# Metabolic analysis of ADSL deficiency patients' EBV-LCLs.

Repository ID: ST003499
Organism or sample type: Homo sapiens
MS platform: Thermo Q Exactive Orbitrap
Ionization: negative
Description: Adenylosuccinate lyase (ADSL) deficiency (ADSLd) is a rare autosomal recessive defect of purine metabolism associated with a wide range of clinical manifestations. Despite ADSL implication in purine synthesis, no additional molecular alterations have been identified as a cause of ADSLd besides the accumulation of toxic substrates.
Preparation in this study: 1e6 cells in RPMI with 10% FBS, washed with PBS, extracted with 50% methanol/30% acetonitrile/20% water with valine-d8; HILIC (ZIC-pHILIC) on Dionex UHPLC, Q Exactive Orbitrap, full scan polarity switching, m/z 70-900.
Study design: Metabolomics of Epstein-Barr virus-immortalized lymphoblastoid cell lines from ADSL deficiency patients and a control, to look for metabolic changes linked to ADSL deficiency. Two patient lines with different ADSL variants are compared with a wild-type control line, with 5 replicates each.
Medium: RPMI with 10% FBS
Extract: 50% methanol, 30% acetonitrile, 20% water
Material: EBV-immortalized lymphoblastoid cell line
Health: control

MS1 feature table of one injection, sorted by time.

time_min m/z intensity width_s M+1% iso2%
16.96 142.051 2.1e5 10 - -
17.00 121.030 7.4e5 31 - -
17.07 125.900 1.1e5 10 - -
17.13 94.993 6.0e5 9 - -
17.19 172.970 6.2e4 139 - -
17.22 80.917 2.9e5 14 - -
17.24 101.024 4.0e5 9 6 -
17.24 114.056 3.7e5 13 - -
17.24 123.946 7.6e4 8 - -
17.28 80.917 2.8e5 10 - -
17.28 125.900 1.1e5 18 - -
17.28 288.887 7.5e4 50 - -
17.30 105.936 5.4e5 31 - -
17.30 114.938 6.5e4 159 - -
17.32 138.020 7.3e5 77 - -
17.34 156.943 5.2e5 29 - -
17.34 219.164 8.8e4 10 - -
17.34 94.964 6.1e4 153 - -
17.36 125.900 1.3e5 24 - -
17.41 78.919 2.6e5 31 - -
17.43 219.186 7.3e4 17 - -
17.45 94.993 6.8e5 27 - -
17.45 74.994 1.8e5 256 - -
17.47 101.024 4.0e5 144 - -
17.47 85.030 2.7e5 116 - -
17.49 115.040 4.1e5 32 - -
17.51 80.917 2.8e5 9 - -
17.51 76.970 1.9e5 61 - -
17.51 219.186 7.8e4 8 - -
17.53 122.968 2.9e5 50 - -
17.56 105.936 4.9e5 11 - -
17.58 134.961 1.9e5 258 - -
17.64 76.970 1.7e5 20 - -
17.66 98.025 3.7e5 39 - -
17.66 80.917 2.5e5 11 - -
17.68 73.030 3.7e5 6 - -
17.68 120.972 1.6e5 140 - -
17.70 156.943 6.4e5 14 - -
17.72 94.993 6.8e5 19 - -
17.75 500.816 8.7e4 36 - -
17.79 73.030 3.4e5 11 - -
17.79 91.040 3.4e5 113 - -
17.79 417.856 1.2e5 23 - -
17.79 219.187 1.1e5 15 - -
17.79 397.860 1.0e5 19 - -
17.79 436.846 8.3e4 50 - -
17.81 167.852 3.1e5 105 - -
17.81 125.900 1.5e5 18 - -
17.81 99.009 6.2e4 11 - -
17.83 171.848 1.3e5 104 - -
17.83 376.866 7.2e4 13 - -
17.83 356.886 6.0e4 10 - -
17.85 96.988 5.4e5 5 - -
17.85 101.981 8.9e4 47 - -
17.85 100.974 6.2e4 25 - -
17.87 105.936 5.4e5 37 - -
17.87 118.952 1.7e5 20 - -
17.87 134.986 1.3e5 19 - -
17.89 125.900 1.4e5 13 - -
17.89 791.742 6.9e4 15 - -
17.89 200.933 6.2e4 19 - -
17.91 249.171 6.6e4 10 - -
17.94 140.966 1.6e5 28 - -
17.94 184.959 9.7e4 9 - -
17.94 129.018 8.7e4 10 - -
17.94 180.952 8.1e4 15 - -
17.96 246.930 2.4e5 13 - -
17.98 222.915 6.6e5 30 - -
17.98 158.944 4.4e5 27 - -
17.98 107.934 2.9e5 43 - -
17.98 101.013 8.8e4 18 - -
17.98 118.996 7.3e4 15 - -
18.00 328.880 3.8e5 21 - -
18.00 264.908 2.8e5 21 - -
18.00 394.851 2.3e5 16 - -
18.00 180.958 2.1e5 21 - -
18.00 330.881 1.6e5 16 - -
18.02 262.908 4.9e5 23 - -
18.02 224.916 3.9e5 23 - -
18.02 291.896 2.8e5 18 - -
18.02 434.844 2.5e5 16 - -
18.02 124.972 1.8e5 15 - -
18.02 370.873 1.7e5 13 - -
18.02 290.933 1.6e5 13 - -
18.02 134.973 1.6e5 9 - -
18.02 258.909 1.2e5 10 - -
18.02 199.955 1.2e5 19 - -
18.04 250.940 6.4e5 19 - -
18.04 368.384 4.1e5 13 - -
18.04 228.922 4.0e5 11 - -
18.04 162.980 2.9e5 10 - -
18.04 228.941 2.7e5 18 - -
18.04 344.878 2.6e5 15 - -
18.04 184.959 2.2e5 8 - -
18.04 100.991 2.0e5 21 - -
18.04 228.968 1.9e5 15 - -
18.04 166.950 1.6e5 10 - -
18.04 485.855 1.6e5 9 - -
18.04 420.878 1.6e5 10 - -
18.04 334.923 1.1e5 11 - -
18.04 158.989 1.1e5 10 - -
18.04 141.981 7.1e4 19 - -
18.04 142.982 6.5e4 18 - -
18.04 188.914 6.0e4 11 - -
18.06 568.834 5.9e5 10 - -
18.06 402.884 4.6e5 14 - -
18.06 462.869 4.6e5 13 - -
18.06 431.868 3.3e5 10 - -
18.06 303.910 2.4e5 10 - -
18.06 685.776 2.2e5 16 - -
18.06 486.856 1.8e5 10 - -
18.06 164.978 1.7e5 19 - -
18.06 515.851 1.7e5 9 - -
18.06 579.809 1.6e5 11 - -
18.06 376.867 1.5e5 8 - -
18.06 738.759 1.4e5 9 - -
18.06 184.975 1.4e5 21 - -
18.06 546.850 1.4e5 9 - -
18.06 758.753 1.3e5 10 - -
18.06 325.904 1.2e5 8 - -
18.06 228.964 1.1e5 13 - -
18.08 362.892 7.1e5 14 - -
18.08 559.815 6.2e5 11 - -
18.08 204.971 6.1e5 16 - -
18.08 348.388 5.9e5 13 - -
18.08 343.897 4.8e5 11 - -
18.08 228.920 4.4e5 16 - -
18.08 359.892 4.4e5 14 - -
18.08 227.948 4.3e5 14 27 -
18.08 665.780 4.0e5 10 - -
18.08 468.856 3.5e5 14 - -
18.08 147.963 3.2e5 19 - -
18.08 364.874 3.1e5 13 - -
18.08 399.884 2.8e5 13 - -
18.08 230.947 2.5e5 15 - -
18.08 162.982 2.5e5 21 - -
18.08 495.841 2.3e5 10 - -
18.08 416.900 2.3e5 13 - -
18.08 802.744 2.3e5 8 - -
18.08 162.941 2.0e5 9 - -
18.08 196.936 2.0e5 29 - -
18.08 228.917 1.8e5 14 - -
18.08 237.932 1.7e5 10 - -
18.08 436.845 1.4e5 11 - -
18.08 180.971 1.3e5 15 - -
18.08 621.816 1.3e5 10 - -
18.08 138.999 7.5e4 14 - -
18.08 489.854 7.2e4 10 - -
18.08 211.953 6.1e4 18 - -
18.10 389.878 7.1e5 10 - -
18.10 590.816 6.8e5 13 - -
18.10 102.990 6.2e5 21 - -
18.10 150.962 5.7e5 20 - -
18.10 293.920 4.9e5 14 - -
18.10 145.984 4.5e5 19 - -
18.10 652.790 4.3e5 14 - -
18.10 270.943 4.1e5 16 - -
18.10 376.907 2.2e5 13 - -
18.10 82.974 2.2e5 10 - -
18.10 632.794 2.2e5 9 - -
18.10 473.860 2.0e5 9 - -
18.10 526.842 1.8e5 6 - -
18.10 537.834 1.7e5 5 - -
18.10 771.743 1.7e5 15 - -
18.10 191.950 1.6e5 9 - -
18.10 524.869 1.5e5 10 - -
18.10 304.901 1.4e5 4 - -
18.10 288.887 8.3e4 19 - -
18.10 372.894 8.2e4 16 - -
18.10 71.983 6.7e4 20 - -
18.12 168.973 8.0e5 20 - -
18.12 314.900 6.6e5 14 - -
18.12 401.370 5.6e5 9 - -
18.12 277.925 5.0e5 15 - -
18.12 182.989 4.5e5 19 - -
18.12 453.850 4.1e5 13 - -
18.12 654.789 2.6e5 13 - -
18.12 124.983 2.5e5 11 - -
18.12 295.406 2.4e5 10 - -
18.12 311.892 2.2e5 10 - -
18.12 306.898 1.6e5 13 - -
18.12 115.001 1.6e5 14 - -
18.12 567.802 1.6e5 8 - -
18.12 613.298 1.3e5 8 - -
18.12 94.982 8.3e4 8 - -
18.12 726.749 6.9e4 9 - -
18.12 340.909 6.2e4 9 - -
18.14 101.989 7.6e5 23 - -
18.14 129.092 5.8e5 319 - -
18.14 253.927 4.1e5 15 - -
18.14 310.935 3.7e5 14 - -
18.14 184.977 2.1e5 15 - -
18.14 606.789 1.8e5 11 - -
18.14 122.963 1.5e5 13 - -
18.14 100.002 1.3e5 19 - -
18.14 482.872 1.3e5 11 - -
18.14 332.901 1.2e5 6 - -
18.14 286.890 7.0e4 8 - -
18.14 450.842 6.8e4 15 - -
18.17 187.955 5.8e5 18 - -
18.17 100.989 4.2e5 18 - -
18.17 840.702 3.4e5 11 - -
18.17 123.971 2.5e5 13 - -
18.17 128.981 2.1e5 14 - -
18.17 620.784 2.0e5 5 - -
18.17 356.375 1.8e5 6 - -
18.17 266.929 1.7e5 8 - -
18.17 99.006 1.6e5 10 - -
18.17 484.832 6.4e4 8 - -
18.19 562.799 6.2e5 11 - -
18.19 734.736 3.1e5 8 - -
18.19 397.862 3.0e5 14 - -
18.19 272.901 2.6e5 11 - -
18.19 165.973 2.3e5 13 - -
18.19 100.996 2.1e5 10 - -
18.19 461.837 2.1e5 6 - -
18.19 312.895 2.1e5 13 - -
18.19 478.843 2.0e5 10 - -
18.19 668.763 1.6e5 6 - -
18.19 100.992 1.5e5 10 - -
18.19 524.806 1.1e5 9 - -
18.19 564.797 1.1e5 6 - -
18.19 184.993 8.6e4 18 - -
18.19 359.871 6.2e4 10 - -
18.21 394.861 5.0e5 10 - -
18.21 456.860 3.2e5 11 - -
18.21 200.957 2.5e5 10 - -
18.21 383.857 1.9e5 6 - -
18.21 100.975 1.8e5 9 - -
18.21 302.891 1.5e5 9 - -
18.21 85.986 1.3e5 18 - -
18.21 458.833 1.2e5 5 - -
18.21 622.762 1.1e5 5 - -
18.21 439.855 1.0e5 8 - -
18.21 378.866 1.0e5 9 - -
18.21 474.806 9.8e4 8 - -
18.21 180.938 9.1e4 9 - -
18.21 100.957 7.2e4 20 - -
18.23 363.860 3.6e5 8 - -
18.23 644.745 2.9e5 8 - -
18.23 578.773 2.5e5 8 - -
18.23 750.711 1.7e5 5 - -
18.23 187.934 8.8e4 13 - -
18.25 372.878 5.8e5 11 - -
18.25 538.781 5.5e5 9 - -
18.25 328.888 4.7e5 13 - -
18.25 516.799 4.6e5 8 - -
18.25 284.899 4.2e5 9 - -
18.25 290.894 1.6e5 6 - -
18.25 371.847 1.5e5 5 - -
18.25 424.829 1.5e5 8 - -
18.25 269.901 1.3e5 8 - -
18.25 350.896 1.1e5 6 - -
18.25 184.936 9.8e4 17 - -
18.25 309.894 9.5e4 10 - -
18.25 218.926 9.4e4 9 - -
18.25 280.883 7.4e4 8 - -
18.27 222.924 7.8e5 14 - -
18.27 180.932 5.4e5 13 - -
18.27 388.853 5.2e5 10 - -
18.27 266.914 5.0e5 13 - -
18.27 472.809 4.3e5 9 - -
18.27 140.940 3.9e5 18 - -
18.27 206.929 3.6e5 10 - -
18.27 410.835 3.1e5 10 - -
18.27 472.835 2.3e5 8 - -
18.27 554.755 2.3e5 8 - -
18.27 344.853 1.5e5 9 - -
18.27 594.747 1.4e5 5 - -
18.27 240.890 1.2e5 10 - -
18.27 300.873 1.1e5 5 - -
18.27 660.719 1.1e5 5 - -
18.27 391.842 1.0e5 8 - -
18.27 196.867 7.6e4 11 - -
18.27 286.916 6.4e4 5 - -
18.27 100.004 6.2e4 46 - -
18.29 448.790 8.0e5 9 - -
18.29 532.773 3.0e5 8 - -
18.29 344.863 2.1e5 10 - -
18.29 488.783 2.0e5 8 - -
18.29 570.728 1.8e5 6 - -
18.29 180.952 1.1e5 9 - -
18.29 158.950 1.1e5 10 - -
18.29 202.946 9.0e4 10 - -
18.29 203.929 8.4e4 8 - -
18.29 198.963 8.3e4 8 - -
18.29 220.945 7.0e4 6 - -
18.29 676.693 7.0e4 5 - -
18.29 510.791 6.2e4 8 - -
18.31 244.932 4.8e5 15 - -
18.31 426.809 3.5e5 9 - -
18.31 202.940 3.4e5 19 - -
18.31 166.936 2.6e5 17 - -
18.31 306.868 2.4e5 10 - -
18.31 161.957 1.8e5 13 - -
18.31 278.882 1.7e5 8 - -
18.31 184.947 1.6e5 20 - -
18.31 488.809 1.6e5 11 - -
18.31 450.788 1.6e5 6 - -
18.31 390.851 7.9e4 8 - -
18.31 224.922 7.7e4 8 - -
18.31 249.171 7.3e4 10 - -
18.31 160.942 6.9e4 5 - -
18.34 404.826 6.3e5 11 - -
18.34 238.889 4.3e5 23 - -
18.34 73.030 3.8e5 42 - -
18.34 548.747 2.1e5 8 - -
18.34 174.918 1.8e5 18 - -
18.34 384.817 1.6e5 9 - -
18.34 366.870 1.6e5 14 - -
18.34 116.955 1.4e5 9 - -
18.34 586.702 1.3e5 9 - -
18.34 526.765 1.2e5 6 - -
18.34 288.875 1.1e5 11 - -
18.34 504.757 1.1e5 8 - -
18.34 224.884 8.1e4 8 - -
18.34 588.765 8.0e4 6 - -
18.34 428.806 7.6e4 5 - -
18.34 520.730 6.2e4 8 - -
18.36 464.764 5.3e5 10 - -
18.36 238.898 3.6e5 17 - -
18.36 442.783 3.4e5 11 - -
18.36 382.844 2.9e5 14 - -
18.36 360.837 1.9e5 13 - -
18.36 400.791 1.9e5 9 - -
18.36 564.721 1.4e5 9 - -
18.36 116.963 1.3e5 16 - -
18.36 406.824 1.3e5 11 - -
18.36 444.781 1.1e5 14 - -
18.36 466.762 1.1e5 9 - -
18.36 116.946 9.9e4 6 - -
18.36 216.931 9.8e4 8 - -
18.36 256.863 9.6e4 15 - -
18.36 566.719 9.3e4 5 - -
18.36 116.971 7.9e4 8 - -
18.36 140.973 6.6e4 14 - -
18.38 420.801 7.6e5 11 - -
18.38 398.792 5.1e5 11 - -
18.38 100.965 3.7e5 18 - -
18.38 480.738 3.2e5 11 - -
18.38 177.931 2.6e5 13 - -
18.38 422.799 2.3e5 11 - -
18.38 196.906 2.0e5 11 - -
18.38 222.903 1.4e5 13 - -
18.38 201.946 1.1e5 13 - -
18.38 163.937 6.6e4 13 - -
18.40 141.974 8.4e5 15 - -
18.40 97.984 6.8e5 10 - -
18.40 278.852 5.9e5 13 - -
18.40 119.002 3.3e5 15 - -
18.40 504.783 2.4e5 11 - -
18.40 458.757 2.3e5 11 - -
18.40 144.954 2.3e5 18 - -
18.40 262.904 2.1e5 11 - -
18.40 520.757 2.1e5 10 - -
18.40 496.712 1.9e5 11 - -
18.40 360.862 1.5e5 11 - -
18.40 482.736 1.3e5 11 - -
18.40 240.858 1.3e5 11 - -
18.40 304.849 1.2e5 8 - -
18.40 474.731 1.2e5 9 - -
18.40 580.695 1.1e5 13 - -
18.40 376.772 1.1e5 9 - -
18.40 384.843 1.0e5 5 - -
18.40 542.739 1.0e5 10 - -
18.40 256.870 9.9e4 10 - -
18.40 242.895 9.6e4 13 - -
18.40 376.811 9.0e4 10 - -
18.40 400.816 8.9e4 10 - -
18.40 642.695 8.7e4 9 - -
18.40 430.740 7.2e4 6 - -
18.40 200.921 7.2e4 10 - -
18.40 220.879 6.0e4 10 - -
18.40 596.668 6.0e4 8 - -
18.42 292.828 8.0e5 10 - -
18.42 254.872 5.6e5 10 - -
18.42 398.818 4.8e5 8 - -
18.42 436.775 4.7e5 10 - -
18.42 156.914 3.7e5 14 - -
18.42 254.863 3.6e5 14 - -
18.42 172.926 3.2e5 13 - -
18.42 374.774 3.0e5 10 - -
18.42 414.766 2.7e5 11 - -
18.42 74.968 2.7e5 18 - -
18.42 294.826 2.1e5 9 - -
18.42 156.939 2.0e5 18 - -
18.42 183.965 1.5e5 16 - -
18.42 438.773 1.5e5 10 - -
18.42 125.900 1.4e5 9 - -
18.42 196.926 1.4e5 17 - -
18.42 536.731 1.1e5 8 - -
18.42 416.765 1.1e5 9 - -
18.42 498.775 1.0e5 6 - -
18.42 460.755 9.5e4 9 - -
18.42 522.755 8.0e4 9 - -
18.42 604.739 7.9e4 9 - -
18.42 482.801 7.0e4 9 - -
18.42 558.712 6.9e4 6 - -
18.42 360.827 6.2e4 17 - -
18.44 114.056 3.8e5 195 - -
